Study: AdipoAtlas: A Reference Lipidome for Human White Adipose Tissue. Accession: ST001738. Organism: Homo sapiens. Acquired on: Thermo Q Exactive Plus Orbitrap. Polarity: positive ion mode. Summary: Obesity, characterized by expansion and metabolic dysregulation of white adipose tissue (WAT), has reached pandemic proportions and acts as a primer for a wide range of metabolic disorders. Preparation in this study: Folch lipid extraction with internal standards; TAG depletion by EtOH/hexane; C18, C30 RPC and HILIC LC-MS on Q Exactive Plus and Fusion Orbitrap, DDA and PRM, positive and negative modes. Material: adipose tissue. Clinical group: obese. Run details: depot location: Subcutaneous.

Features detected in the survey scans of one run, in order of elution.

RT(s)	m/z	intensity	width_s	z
2702	177.055	2.0e6	4	-
2702	141.000	8.9e6	6	-
2707	144.982	2.3e7	6	-
2707	103.132	8.7e6	18	-
2707	177.055	2.2e6	6	-
2708	159.011	2.6e6	6	-
2708	125.986	2.0e6	7	-
2708	214.085	2.0e6	5	-
2709	226.952	4.2e6	11	-
2710	158.027	3.0e7	4	-
2710	141.000	8.9e6	6	-
2710	103.956	6.2e6	4	-
2710	105.954	2.9e6	3	-
2710	214.085	2.5e6	21	-
2711	144.982	2.4e7	3	-
2711	214.095	2.3e6	9	-
2712	149.023	3.3e6	6	-
2713	100.076	4.6e6	10	-
2713	177.055	2.2e6	5	-
2714	141.000	9.0e6	3	-
2715	214.084	2.3e6	10	-
2716	159.011	2.5e6	3	-
2716	146.980	1.1e7	4	-
2717	144.982	2.4e7	7	-
2717	149.023	3.6e6	4	-
2718	141.001	8.7e6	8	-
2718	103.956	5.9e6	5	-
2719	214.095	2.6e6	16	-
2719	105.954	2.8e6	7	-
2720	226.952	4.1e6	21	-
2721	214.085	2.4e6	18	-
2722	100.076	4.5e6	6	-
2722	159.011	2.6e6	15	-
2723	158.027	2.7e7	2	-
2723	144.982	2.4e7	2	-
2723	103.956	5.9e6	2	-
2724	146.980	1.1e7	7	-
2724	103.956	6.2e6	4	-
2726	146.980	1.1e7	5	-
2726	212.074	2.4e6	24	-
2726	149.023	3.3e6	6	-
2727	141.001	9.0e6	5	-
2728	158.027	3.0e7	8	1
2728	105.954	3.0e6	7	-
2728	177.055	2.1e6	5	-
2730	198.185	1.7e7	126	-
2730	100.076	4.7e6	9	-
2732	149.023	3.4e6	6	-
2732	164.013	3.4e6	53	-
2732	159.011	2.7e6	21	-
2734	158.027	2.9e7	5	-
2734	103.956	6.0e6	5	-
2734	214.084	2.3e6	6	-
2735	105.954	2.8e6	4	-
2736	103.956	6.1e6	3	-
2736	149.023	3.3e6	4	-
2736	214.085	2.6e6	6	-
2736	177.055	2.0e6	7	-
2736	100.076	4.8e6	5	-
2738	144.982	2.5e7	5	-
2738	158.027	2.9e7	5	-
2739	214.095	2.5e6	12	1
2739	100.076	5.1e6	4	-
2740	149.023	3.3e6	7	-
2740	145.017	2.6e6	32	-
2741	146.980	1.1e7	10	-
2741	100.076	4.5e6	2	-
2741	214.085	2.3e6	9	-
2742	226.952	4.1e6	15	-
2745	144.982	2.4e7	5	-
2745	177.055	2.1e6	12	-
2746	105.954	2.7e6	4	-
2747	141.001	9.4e6	19	-
2748	158.027	2.9e7	7	-
2748	103.956	6.4e6	13	-
2748	100.076	4.7e6	6	-
2748	105.954	2.6e6	3	-
2748	149.023	3.5e6	2	-
2750	146.980	1.1e7	6	-
2750	105.954	2.8e6	6	-
2751	214.084	2.4e6	16	-
2752	141.001	9.0e6	5	-
2754	146.980	1.1e7	4	-
2754	177.055	2.1e6	2	-
2756	146.980	1.1e7	2	-
2756	105.954	2.8e6	6	-
2756	177.055	2.1e6	3	-
2756	158.027	2.9e7	8	-
2756	214.084	2.3e6	8	-
2759	177.055	2.1e6	5	-
2759	103.956	6.0e6	3	-
2759	159.011	2.3e6	13	-
2760	100.076	4.8e6	9	-
2761	141.001	9.1e6	9	-
2761	103.956	6.4e6	2	-
2761	149.023	3.4e6	6	-
2761	105.954	3.0e6	7	-
2762	158.027	3.0e7	7	-
2762	144.982	2.4e7	15	-
2764	146.980	1.1e7	3	-
2764	103.956	6.5e6	5	-
2765	141.001	8.7e6	4	-
2767	149.023	3.4e6	21	-
2768	158.027	3.1e7	8	1
2768	105.954	2.9e6	3	-
2768	214.085	2.5e6	12	-
2769	144.982	2.5e7	4	-
2769	103.956	6.5e6	4	-
2769	146.980	1.1e7	3	-
2769	212.074	2.2e6	3	-
2771	214.085	2.5e6	6	-
2772	226.952	4.2e6	31	-
2773	103.956	5.6e6	3	-
2774	105.954	2.8e6	7	-
2774	144.982	2.4e7	4	-
2774	231.116	9.4e6	368	-
2775	100.076	4.4e6	2	-
2776	103.956	6.3e6	4	-
2777	158.027	2.8e7	5	-
2777	100.076	4.6e6	6	-
2778	144.982	2.3e7	4	-
2778	158.027	2.8e7	4	-
2779	105.954	2.7e6	5	1
2780	177.055	2.2e6	7	-
2782	144.982	2.5e7	5	-
2782	103.956	6.7e6	16	-
2782	214.085	2.1e6	12	-
2782	105.954	3.0e6	6	-
2783	226.952	4.1e6	9	-
2784	146.980	1.2e7	17	-
2784	100.076	4.6e6	7	-
2784	214.095	2.4e6	8	1
2786	164.013	3.0e6	3	-
2786	159.011	2.5e6	11	-
2788	149.023	3.3e6	4	-
2788	177.055	2.2e6	10	-
2789	149.023	3.2e6	3	-
2791	100.076	4.6e6	5	-
2791	146.980	1.2e7	7	1
2791	105.954	2.9e6	7	-
2791	214.095	2.5e6	22	-
2792	144.982	2.5e7	9	-
2792	149.023	3.2e6	2	-
2792	177.055	2.3e6	3	-
2792	214.094	2.1e6	7	-
2793	212.074	2.6e6	46	-
2793	158.027	2.9e7	12	-
2793	141.001	9.1e6	25	-
2793	214.085	2.4e6	16	-
2795	100.076	4.5e6	10	-
2795	149.023	3.5e6	13	-
2795	177.055	2.2e6	8	-
2796	144.982	2.4e7	3	-
2796	103.132	8.1e6	5	-
2797	164.013	3.7e6	26	-
2797	105.954	2.9e6	4	-
2797	159.011	2.8e6	14	-
2798	103.956	6.3e6	5	-
2798	141.001	9.2e6	8	-
2799	158.027	2.8e7	5	1
2799	144.982	2.5e7	8	1
2799	100.076	4.7e6	6	-
2801	105.954	2.9e6	4	-
2802	144.982	2.3e7	3	-
2803	214.084	2.8e6	13	-
2803	103.956	6.3e6	4	-
2803	100.076	4.3e6	6	-
2807	146.980	1.1e7	6	-
2808	158.027	3.0e7	11	-
2808	100.076	4.7e6	7	-
2808	149.023	3.4e6	6	-
2810	144.982	2.5e7	9	-
2810	103.956	6.3e6	11	-
2810	105.954	2.9e6	2	-
2812	149.023	3.4e6	5	-
2812	105.954	3.1e6	3	1
2814	144.982	2.1e7	2	-
2814	164.013	3.2e6	3	-
2815	100.076	4.3e6	4	-
2815	214.095	2.3e6	7	1
2816	149.023	3.5e6	8	-
2816	105.954	2.9e6	5	-
2816	177.055	2.2e6	13	-
2817	141.001	8.9e6	15	-
2818	146.980	1.2e7	12	-
2818	100.076	4.5e6	2	-
2818	164.013	3.7e6	19	-
2819	212.074	2.5e6	23	1
2819	214.085	2.5e6	17	-
2819	177.055	2.2e6	16	-
2820	214.085	2.4e6	12	-
2821	103.956	6.0e6	5	-
2821	100.076	4.4e6	2	-
2823	105.954	2.7e6	5	-
2824	103.132	8.0e6	4	-
2825	103.956	6.1e6	7	-
2825	149.023	3.6e6	15	-
2825	214.095	2.7e6	33	-
2828	100.076	4.6e6	7	-
2828	158.027	2.8e7	5	-
2829	144.982	2.5e7	4	-
2830	105.954	3.1e6	6	-
2831	226.952	4.2e6	69	-
2832	158.027	2.8e7	2	-
2832	100.076	4.7e6	7	-
2836	146.980	1.2e7	7	-
2836	164.013	3.8e6	5	-
2836	159.011	2.8e6	34	-
2836	105.954	3.1e6	8	-
2837	158.027	2.8e7	5	1
2838	103.956	6.5e6	6	-
2838	158.027	2.8e7	7	-
2841	198.185	1.7e7	35	-
2841	141.001	9.0e6	23	-
2841	214.085	2.2e6	11	-
2842	100.076	4.8e6	9	-
2842	164.013	3.3e6	4	-
2842	105.954	3.0e6	9	-
2844	214.085	2.5e6	13	-
2844	177.055	2.1e6	20	-
2844	144.982	2.6e7	21	-
2844	212.074	2.4e6	20	-
2845	149.023	3.1e6	5	-
2847	199.189	2.4e6	8	1
2849	103.956	6.3e6	7	-
2852	214.085	2.4e6	17	-
2853	149.023	3.3e6	7	-
2853	214.094	2.0e6	5	-
2853	144.982	2.5e7	4	-
2855	103.956	6.6e6	8	-
2855	177.055	2.3e6	8	-
2856	158.027	2.9e7	16	-
2856	214.085	2.0e6	2	-
2857	100.076	4.6e6	3	-
2858	149.023	3.3e6	8	-
2860	144.982	2.5e7	5	1
2860	100.076	4.8e6	6	-
2860	105.954	2.9e6	4	-
2860	214.095	2.6e6	9	-
2860	141.001	9.1e6	18	-
2861	214.085	2.5e6	9	-
2862	103.132	8.6e6	4	-
2863	146.980	1.3e7	33	-
2863	144.982	2.4e7	4	-
2863	212.074	2.3e6	5	-
2864	149.024	3.3e6	3	-
2865	103.956	5.8e6	2	-
2865	100.076	4.5e6	3	-
2866	158.027	2.9e7	7	-
2866	144.982	2.4e7	2	-
2867	100.076	4.7e6	12	-
2867	164.013	3.8e6	42	-
2867	144.982	2.6e7	5	-
2867	149.023	3.4e6	4	-
2868	103.956	6.4e6	4	-
2868	214.085	2.9e6	10	-
2868	177.055	2.1e6	8	-
2870	158.027	2.9e7	3	-
2870	103.956	6.4e6	5	-
2870	149.024	3.3e6	3	-
2871	144.982	2.4e7	2	-
2871	177.055	2.2e6	3	-
2873	149.023	3.3e6	5	-
2874	144.982	2.5e7	2	-
2875	105.954	2.9e6	8	-
2875	214.084	2.3e6	13	-
2875	144.982	2.7e7	7	-
2876	103.132	8.2e6	2	-
2876	214.095	2.7e6	28	1
2877	158.027	2.9e7	7	-
2877	103.956	6.8e6	3	-
2878	177.055	2.2e6	6	-
2878	212.074	2.4e6	16	-
2879	214.085	2.6e6	13	-
2880	103.956	6.7e6	4	-
2882	144.982	2.6e7	3	-
2882	146.980	1.2e7	11	-
2882	226.952	4.2e6	38	-
2883	103.956	6.8e6	3	-
2883	100.076	4.8e6	7	-
2883	149.023	3.5e6	16	-
2883	177.055	2.2e6	11	-
2885	141.001	9.1e6	6	-
2885	214.085	2.3e6	8	-
2886	103.956	6.6e6	3	-
2887	159.030	2.2e6	5	-
2887	144.982	2.7e7	5	-
2888	141.001	8.5e6	5	-
2888	100.076	4.5e6	5	-
2888	159.011	2.5e6	12	-
2889	214.085	2.4e6	13	-
2890	164.013	3.4e6	15	-
2891	198.185	1.7e7	77	-
2892	158.027	2.9e7	9	-
2892	105.954	3.1e6	17	-
2892	214.095	2.5e6	11	-
2893	144.982	2.6e7	3	-
2893	146.980	1.2e7	3	-
2893	141.000	8.6e6	4	-
2893	100.076	4.6e6	4	-
2893	177.055	2.2e6	6	-
2895	100.076	4.8e6	3	-
2897	102.128	1.1e8	2	1
2898	177.055	2.1e6	5	-
2900	105.954	3.0e6	3	-
2900	144.982	2.7e7	9	-
2900	100.076	4.8e6	4	-
2900	159.011	3.0e6	10	-
2901	158.027	2.7e7	5	-
2901	141.001	8.4e6	6	-
2901	103.956	6.4e6	2	-
2902	100.076	4.7e6	13	-
2903	158.027	3.0e7	2	-
2903	103.132	8.3e6	4	-
2904	158.027	2.7e7	4	-
2904	149.023	3.3e6	6	-
2904	212.074	2.3e6	140	-
2904	103.956	6.3e6	4	-
2906	159.030	2.0e6	3	-
2906	144.982	2.7e7	5	-
2907	149.023	3.3e6	3	-
2908	149.023	2.9e6	2	-
2909	214.085	2.4e6	29	-
2909	177.055	2.1e6	15	-
2909	159.030	2.1e6	26	-
2909	118.087	2.0e6	10	-
2910	149.023	2.8e6	9	-
2911	144.982	3.3e7	2	-
2911	226.952	4.3e6	22	-
2911	105.954	4.3e6	10	-
2911	214.095	2.6e6	19	1
2912	144.982	5.3e7	4	1
2912	103.956	1.3e7	8	-
2912	288.922	2.2e6	1102	-
2913	103.132	1.4e7	2	-
2914	158.027	2.8e7	10	-
2914	144.982	7.9e7	3	1
2914	105.954	9.1e6	3	1
2914	141.001	9.0e6	70	1
2914	121.966	4.6e6	4	-
2915	103.956	2.4e7	3	-
2915	252.046	2.6e6	1077	-
2915	166.011	4.8e6	5	-
2915	125.986	4.6e6	2	-
2915	220.935	2.0e6	13	1
2916	189.097	2.3e6	6	1
2916	164.013	1.4e7	5	-
2917	146.980	6.6e7	2	1
2917	123.965	4.0e6	5	-
2918	121.966	9.3e6	4	-
2918	100.076	4.6e6	8	-
2918	133.960	2.2e6	6	-
2919	146.980	8.5e7	3	-
2919	103.956	4.3e7	4	-
2919	105.954	2.1e7	2	-
2920	123.965	6.6e6	6	-
2920	118.087	4.0e6	16	-
2920	224.128	2.5e6	6	-
2920	214.095	2.3e6	19	-
2920	145.017	7.2e6	2	1
2920	235.913	2.3e6	76	1
2921	164.013	2.2e7	7	-
2921	166.011	9.6e6	6	-
2921	205.075	2.0e6	20	-
2922	125.986	1.0e7	7	-
2922	147.984	4.6e6	3	-
2922	103.956	6.4e7	6	-
2922	158.027	2.4e7	3	-
2922	121.966	1.3e7	4	-
2922	214.918	2.0e6	4	-
2923	166.011	8.0e6	2	-
2923	224.128	2.4e6	5	-
2923	214.084	2.0e6	8	-
2923	144.979	2.0e6	7	-
2924	163.028	2.1e6	21	-
2925	100.076	4.7e6	6	-
2925	125.986	1.3e7	3	-
2925	131.962	7.4e6	11	-
2926	105.954	2.9e7	2	-
2926	164.013	2.1e7	11	1
2926	123.965	7.8e6	7	-
2926	145.017	6.8e6	5	-
2926	186.044	4.0e6	22	1
2926	214.918	2.6e6	19	-
2926	224.128	2.2e6	22	-
2927	103.132	1.4e7	10	-
2927	147.984	6.0e6	7	-
2928	103.956	6.4e7	3	-
2928	167.013	2.8e6	21	-
2928	144.985	2.2e6	6	-
2928	166.011	7.9e6	2	-
2929	103.956	7.1e7	8	-
2929	123.965	8.0e6	4	-
2929	131.962	7.6e6	2	-
2929	163.004	2.0e6	67	-
2929	133.960	3.7e6	11	-
2930	145.986	1.2e7	4	-
2931	131.962	7.3e6	3	-
2931	144.979	2.5e6	12	-
2932	166.011	8.6e6	5	-
